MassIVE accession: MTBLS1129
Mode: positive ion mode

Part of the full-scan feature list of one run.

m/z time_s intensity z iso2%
571.303 424 5.5e3 2 -
808.024 424 1.9e4 2 -
839.521 424 9.6e3 2 -
847.510 424 5.9e3 2 -
546.774 425 3.4e4 - -
592.345 425 1.4e4 1 -
626.302 425 1.1e4 1 -
546.894 425 8.0e3 - -
600.401 425 7.1e3 1 -
315.650 425 6.7e3 2 -
585.830 425 6.4e3 2 -
630.302 425 6.1e3 - -
646.278 425 1.8e4 1 20
625.312 425 1.8e4 - -
323.639 425 1.6e4 2 -
614.336 425 9.0e3 1 -
332.627 425 7.5e3 2 -
631.328 425 2.8e4 1 -
84.960 427 9.6e3 - -
214.917 427 7.7e3 - -
125.087 427 6.6e3 - -
339.288 427 8.4e3 - -
530.321 428 5.1e4 1 -
490.328 428 1.9e4 1 -
367.320 428 1.9e4 - -
503.245 428 1.2e4 - -
273.646 428 2.2e4 - -
508.567 428 1.6e4 - -
475.281 428 7.6e3 - -
598.369 428 1.0e4 1 -
425.265 428 1.2e4 1 -
344.261 429 2.0e4 1 -
184.112 429 1.3e4 2 -
329.268 429 1.1e4 1 -
513.293 429 8.2e3 - -
403.281 429 6.6e3 1 -
458.800 429 5.8e3 - -
351.248 429 5.5e3 - -
550.623 429 5.3e4 1 -
311.258 429 1.6e4 1 -
634.336 429 1.5e4 1 9
413.221 429 1.2e4 1 -
237.219 429 1.1e4 - -
588.341 429 1.1e4 1 11
550.810 429 1.0e4 - -
286.681 429 7.2e3 2 -
488.357 429 1.9e4 - -
605.548 430 5.4e3 - -
361.233 430 1.1e4 1 -
142.978 430 9.5e3 - -
125.987 431 4.7e4 - -
110.008 431 6.5e3 - -
225.911 431 7.0e3 1 -
325.200 432 1.1e4 1 22
359.151 432 1.7e4 1 -
197.173 432 1.6e4 - -
574.379 432 9.4e3 1 -
768.584 432 7.2e3 1 -
347.196 432 7.0e3 - -
546.351 433 5.6e4 - -
285.221 433 2.7e4 1 -
782.564 433 2.5e4 1 15
810.593 433 1.2e4 - -
422.729 433 6.2e3 - -
725.553 433 5.3e3 1 -
357.145 433 5.3e3 - -
267.210 433 8.4e3 - -
567.271 433 7.4e3 - -
253.652 433 1.4e4 - -
502.259 433 1.0e4 - -
259.170 433 6.8e3 - -
758.487 433 6.7e3 1 -
463.259 433 6.3e3 - -
388.390 433 5.3e3 - -
513.263 433 5.2e3 2 -
445.269 433 4.8e4 1 6
300.288 433 2.0e4 1 -
265.166 433 1.1e4 2 -
751.393 433 1.0e4 1 -
244.654 433 9.5e3 2 -
534.301 433 8.9e3 1 -
926.549 433 6.5e3 1 19
504.777 433 6.4e3 1 -
736.931 433 5.7e3 1 27
969.593 434 4.0e4 1 17
448.318 434 3.6e4 - -
488.536 434 3.6e4 - -
931.646 434 3.5e4 1 16
522.248 434 3.2e4 1 36
467.999 434 2.9e4 - -
466.942 434 2.2e4 - -
469.111 434 2.2e4 - -
477.312 434 2.1e4 2 -
392.292 434 2.1e4 1 -
484.250 434 1.6e4 - -
953.622 434 1.1e4 1 29
470.540 434 1.1e4 - -
471.917 434 1.0e4 - -
987.566 434 9.2e3 1 53
423.287 434 8.8e3 1 -
